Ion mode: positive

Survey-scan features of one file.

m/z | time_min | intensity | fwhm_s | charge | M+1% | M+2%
757.916 | 6.46 | 1.4e4 | 3 | 2 | 80 | -
282.652 | 6.46 | 1.2e4 | 5 | - | - | -
422.300 | 6.46 | 1.1e4 | 3 | 1 | 25 | -
470.288 | 6.46 | 1.1e4 | 3 | 2 | 68 | -
805.499 | 6.46 | 5.6e3 | 4 | 2 | 72 | -
715.898 | 6.46 | 5.4e3 | 4 | 2 | 87 | -
894.494 | 6.46 | 4.8e3 | 3 | - | - | -
976.564 | 6.46 | 4.6e3 | 3 | 2 | 88 | -
273.663 | 6.46 | 1.4e4 | 2 | - | - | -
917.590 | 6.46 | 1.1e4 | 3 | 1 | 51 | -
271.650 | 6.46 | 9.4e3 | 5 | - | - | -
290.639 | 6.46 | 8.1e3 | 4 | 2 | 37 | -
939.568 | 6.46 | 7.7e3 | 3 | 1 | 59 | 36
501.299 | 6.46 | 6.3e3 | 3 | 2 | 52 | -
738.950 | 6.46 | 5.5e3 | 3 | 2 | 54 | -
551.316 | 6.46 | 4.8e3 | 3 | 2 | 48 | -
624.293 | 6.46 | 4.8e3 | 4 | - | - | -
802.002 | 6.47 | 1.9e4 | 3 | 2 | 97 | -
526.892 | 6.47 | 1.8e4 | 3 | - | - | -
533.841 | 6.47 | 1.6e4 | 3 | 2 | 36 | -
533.342 | 6.47 | 1.5e4 | 3 | 1 | 40 | -
528.363 | 6.47 | 1.3e4 | 6 | - | - | -
477.780 | 6.47 | 1.2e4 | 4 | - | - | -
435.221 | 6.47 | 1.1e4 | 4 | - | - | -
917.600 | 6.47 | 1.1e4 | 3 | 1 | 50 | -
494.219 | 6.47 | 1.1e4 | 4 | - | - | -
759.972 | 6.47 | 9.9e3 | 3 | 1 | 37 | -
280.959 | 6.47 | 9.8e3 | 3 | - | - | -
550.316 | 6.47 | 9.1e3 | 3 | 2 | 45 | -
591.330 | 6.47 | 5.2e3 | 6 | - | - | -
159.946 | 6.47 | 5.2e3 | 6 | - | - | -
534.338 | 6.47 | 5.0e3 | 3 | - | - | -
717.946 | 6.47 | 2.8e4 | 3 | 2 | 79 | -
184.072 | 6.47 | 2.8e4 | 5 | - | - | -
736.916 | 6.47 | 1.8e4 | 3 | 2 | 76 | -
875.584 | 6.47 | 1.6e4 | 3 | 1 | 45 | 20
230.641 | 6.47 | 1.3e4 | 4 | - | - | -
476.744 | 6.47 | 1.1e4 | 4 | - | - | -
552.318 | 6.47 | 1.1e4 | 4 | 2 | 52 | -
771.458 | 6.47 | 1.0e4 | 4 | 2 | 48 | -
240.099 | 6.47 | 1.0e4 | 5 | - | - | -
981.605 | 6.47 | 9.6e3 | 3 | 1 | 68 | 37
373.872 | 6.47 | 9.5e3 | 4 | 3 | 69 | -
509.281 | 6.47 | 8.7e3 | 3 | 2 | 39 | -
449.785 | 6.47 | 8.7e3 | 4 | - | - | -
507.283 | 6.47 | 8.5e3 | 4 | - | - | -
998.079 | 6.47 | 7.9e3 | 3 | - | - | -
562.314 | 6.47 | 7.6e3 | 5 | - | - | -
499.531 | 6.47 | 7.0e3 | 3 | - | - | -
804.999 | 6.47 | 5.7e3 | 4 | 1 | 70 | -
441.052 | 6.47 | 5.3e3 | 2 | - | - | -
240.622 | 6.47 | 5.1e3 | 3 | - | - | -
284.295 | 6.48 | 3.5e4 | 4 | 1 | 19 | -
417.236 | 6.48 | 2.7e4 | 4 | 1 | 22 | -
491.809 | 6.48 | 2.5e4 | 3 | 2 | 55 | -
364.260 | 6.48 | 1.9e4 | 3 | 1 | 20 | -
518.774 | 6.48 | 1.4e4 | 4 | - | - | -
508.285 | 6.48 | 1.4e4 | 3 | 2 | 58 | -
770.959 | 6.48 | 1.1e4 | 4 | 2 | 80 | -
395.256 | 6.48 | 9.3e3 | 4 | - | - | -
870.488 | 6.48 | 8.4e3 | 3 | 1 | 36 | -
460.499 | 6.48 | 8.1e3 | 3 | - | - | -
897.551 | 6.48 | 8.1e3 | 3 | 1 | 53 | -
956.070 | 6.48 | 5.8e3 | 3 | - | - | -
694.886 | 6.48 | 5.5e3 | 3 | 2 | 74 | -
709.951 | 6.48 | 5.2e3 | 3 | 2 | 77 | -
482.584 | 6.48 | 4.9e3 | 2 | - | - | -
810.445 | 6.48 | 4.7e3 | 3 | 2 | 71 | -
762.977 | 6.48 | 4.7e3 | 3 | 2 | 66 | -
660.536 | 6.48 | 4.7e3 | 3 | - | - | -
506.783 | 6.48 | 4.7e3 | 3 | 1 | 49 | -
474.226 | 6.48 | 2.1e4 | 4 | - | - | -
590.329 | 6.48 | 1.0e4 | 7 | - | - | -
290.157 | 6.48 | 8.6e3 | 4 | - | - | -
510.785 | 6.48 | 7.9e3 | 3 | 2 | 52 | -
728.929 | 6.48 | 7.7e3 | 3 | 2 | 97 | -
231.138 | 6.48 | 5.3e3 | 3 | - | - | -
456.218 | 6.49 | 3.2e4 | 4 | - | - | -
260.658 | 6.49 | 3.1e4 | 3 | - | - | -
623.297 | 6.49 | 1.6e4 | 9 | - | - | -
247.630 | 6.49 | 9.7e3 | 6 | - | - | -
451.211 | 6.49 | 9.7e3 | 5 | - | - | -
415.192 | 6.49 | 5.8e3 | 4 | - | - | -
143.953 | 6.49 | 4.8e3 | 3 | - | - | -
506.276 | 6.49 | 1.3e4 | 5 | - | - | -
331.122 | 6.49 | 5.4e3 | 4 | - | - | -
257.598 | 6.50 | 1.1e4 | 6 | - | - | -
539.243 | 6.50 | 8.5e3 | 4 | 1 | 30 | -
331.619 | 6.50 | 6.0e3 | 6 | 2 | 33 | -
645.275 | 6.50 | 4.5e3 | 6 | - | - | -
644.260 | 6.50 | 6.5e3 | 7 | - | - | -
327.287 | 6.50 | 6.5e3 | 3 | - | - | -
564.296 | 6.50 | 6.3e3 | 4 | 1 | 36 | -
530.320 | 6.50 | 4.5e3 | 3 | - | - | -
101.949 | 6.51 | 1.5e4 | 1 | - | - | -
231.906 | 6.51 | 1.1e4 | 1 | - | - | -
167.989 | 6.51 | 5.9e3 | 4 | - | - | -
594.350 | 6.52 | 1.6e4 | 3 | 1 | 32 | -
548.374 | 6.52 | 1.0e4 | 3 | 1 | 30 | -
625.390 | 6.52 | 8.2e3 | 30 | - | - | -
353.353 | 6.52 | 1.6e4 | 3 | - | - | -
594.355 | 6.52 | 1.5e4 | 4 | 1 | 34 | -
414.355 | 6.52 | 9.2e3 | 4 | 1 | 30 | -
305.662 | 6.52 | 8.3e3 | 4 | 2 | 32 | -
400.304 | 6.52 | 4.5e3 | 5 | - | - | -
300.992 | 6.53 | 7.9e3 | 6 | 1 | 20 | -
494.318 | 6.53 | 5.9e3 | 14 | - | - | -
363.318 | 6.53 | 5.9e3 | 4 | - | - | -
480.535 | 6.53 | 2.3e4 | 3 | 1 | 6 | -
428.334 | 6.54 | 7.8e3 | 18 | - | - | -
331.127 | 6.54 | 4.6e3 | 4 | - | - | -
361.231 | 6.54 | 2.2e4 | 5 | - | - | -
468.309 | 6.54 | 1.6e4 | 5 | - | - | -
472.359 | 6.54 | 6.6e3 | 14 | - | - | -
490.282 | 6.54 | 4.7e3 | 5 | - | - | -
342.336 | 6.55 | 2.9e4 | 3 | 1 | 19 | -
406.273 | 6.55 | 2.3e4 | 4 | 1 | 19 | -
441.256 | 6.55 | 1.1e4 | 3 | - | - | -
427.304 | 6.55 | 6.2e3 | 27 | - | - | -
301.140 | 6.55 | 5.5e3 | 4 | - | - | -
452.369 | 6.55 | 2.0e4 | 3 | 1 | 30 | -
399.176 | 6.55 | 9.0e3 | 3 | - | - | -
371.101 | 6.55 | 4.6e3 | 3 | - | - | -
452.374 | 6.56 | 2.0e4 | 4 | 1 | 30 | -
533.386 | 6.56 | 1.0e4 | 9 | - | - | -
112.977 | 6.56 | 8.1e3 | 32 | - | - | -
411.093 | 6.56 | 1.2e4 | 3 | 1 | 35 | 25
371.265 | 6.56 | 1.0e4 | 6 | - | - | -
125.084 | 6.56 | 5.9e3 | 5 | - | - | -
143.995 | 6.57 | 1.2e4 | 29 | - | - | -
326.378 | 6.57 | 1.4e4 | 3 | 1 | 26 | -
255.942 | 6.57 | 6.4e3 | 7 | - | - | -
217.104 | 6.57 | 4.5e3 | 4 | - | - | -
621.293 | 6.58 | 5.1e3 | 5 | - | - | -
156.041 | 6.58 | 6.0e3 | 32 | - | - | -
637.263 | 6.58 | 5.1e3 | 5 | 1 | 31 | -
358.368 | 6.60 | 7.3e3 | 3 | 1 | 20 | 23
512.306 | 6.61 | 9.4e3 | 4 | 2 | 62 | -
414.356 | 6.61 | 2.3e4 | 3 | 1 | 24 | -
310.308 | 6.62 | 1.1e4 | 4 | 1 | 23 | -
965.562 | 6.62 | 8.4e3 | 3 | 1 | 48 | 18
234.040 | 6.62 | 4.6e3 | 3 | - | - | -
464.814 | 6.62 | 3.5e4 | 3 | - | - | -
292.300 | 6.62 | 2.8e4 | 4 | 1 | 25 | -
443.249 | 6.62 | 1.9e4 | 3 | - | - | -
441.211 | 6.62 | 1.4e4 | 5 | - | - | -
808.580 | 6.62 | 1.4e4 | 5 | 1 | 48 | -
565.253 | 6.62 | 9.8e3 | 5 | 1 | 33 | -
390.274 | 6.62 | 6.5e3 | 5 | - | - | -
484.284 | 6.62 | 5.9e3 | 4 | 2 | 45 | -
518.324 | 6.62 | 5.5e3 | 3 | - | - | -
632.216 | 6.62 | 4.6e3 | 4 | 1 | 47 | -
483.288 | 6.63 | 3.6e4 | 3 | 2 | 49 | -
273.663 | 6.63 | 2.4e4 | 3 | 2 | 29 | -
482.233 | 6.63 | 1.9e4 | 4 | - | - | -
270.605 | 6.63 | 1.5e4 | 4 | - | - | -
441.206 | 6.63 | 1.4e4 | 5 | 1 | 20 | -
465.811 | 6.63 | 1.3e4 | 3 | - | - | -
565.259 | 6.63 | 1.0e4 | 6 | 1 | 32 | -
525.308 | 6.63 | 8.8e3 | 3 | - | - | -
446.302 | 6.63 | 8.5e3 | 4 | 1 | 22 | -
244.146 | 6.63 | 7.8e3 | 4 | - | - | -
522.231 | 6.63 | 6.6e3 | 3 | 1 | 36 | -
502.763 | 6.63 | 5.6e3 | 3 | 1 | 23 | -
244.645 | 6.63 | 5.0e3 | 4 | - | - | -
521.231 | 6.63 | 4.9e3 | 4 | - | - | -
505.321 | 6.63 | 4.9e3 | 3 | 2 | 62 | -
430.385 | 6.63 | 4.7e3 | 9 | - | - | -
725.556 | 6.63 | 1.7e4 | 5 | 1 | 40 | 18
528.342 | 6.63 | 1.4e4 | 3 | 1 | 21 | -
520.234 | 6.63 | 1.1e4 | 4 | - | - | -
485.281 | 6.63 | 8.4e3 | 3 | - | - | -
586.327 | 6.63 | 5.3e3 | 3 | - | - | -
309.278 | 6.64 | 6.3e3 | 3 | - | - | -
504.263 | 6.64 | 6.2e3 | 3 | - | - | -
548.609 | 6.64 | 4.8e3 | 3 | - | - | -
463.211 | 6.64 | 8.2e3 | 4 | - | - | -
468.527 | 6.64 | 7.9e3 | 3 | - | - | -
525.823 | 6.64 | 4.5e3 | 2 | - | - | -
450.294 | 6.65 | 1.9e4 | 4 | 1 | 21 | -
490.287 | 6.65 | 1.6e4 | 3 | - | - | -
632.323 | 6.65 | 5.5e3 | 4 | 1 | 36 | -
253.633 | 6.65 | 1.8e4 | 4 | 2 | 27 | -
473.273 | 6.66 | 5.9e3 | 3 | - | - | -
167.012 | 6.67 | 8.5e3 | 30 | - | - | -
736.482 | 6.67 | 8.2e3 | 4 | 1 | 39 | -
255.942 | 6.67 | 6.0e3 | 3 | - | - | -
611.298 | 6.67 | 4.5e3 | 3 | - | - | -
510.585 | 6.67 | 1.8e4 | 3 | - | - | -
594.306 | 6.68 | 1.3e4 | 3 | 1 | 26 | -
283.661 | 6.68 | 8.3e3 | 4 | - | - | -
316.630 | 6.68 | 5.4e3 | 2 | - | - | -
766.527 | 6.69 | 5.4e3 | 5 | 1 | 48 | -
692.458 | 6.69 | 7.4e3 | 4 | 1 | 42 | -
349.294 | 6.70 | 2.0e4 | 4 | - | - | -
305.268 | 6.70 | 3.7e4 | 4 | 1 | 17 | -
151.096 | 6.70 | 9.6e3 | 4 | - | - | -
394.351 | 6.70 | 8.4e3 | 3 | 1 | 29 | -
722.501 | 6.70 | 8.0e3 | 4 | 1 | 44 | 23
343.222 | 6.70 | 7.0e3 | 3 | 1 | 28 | -
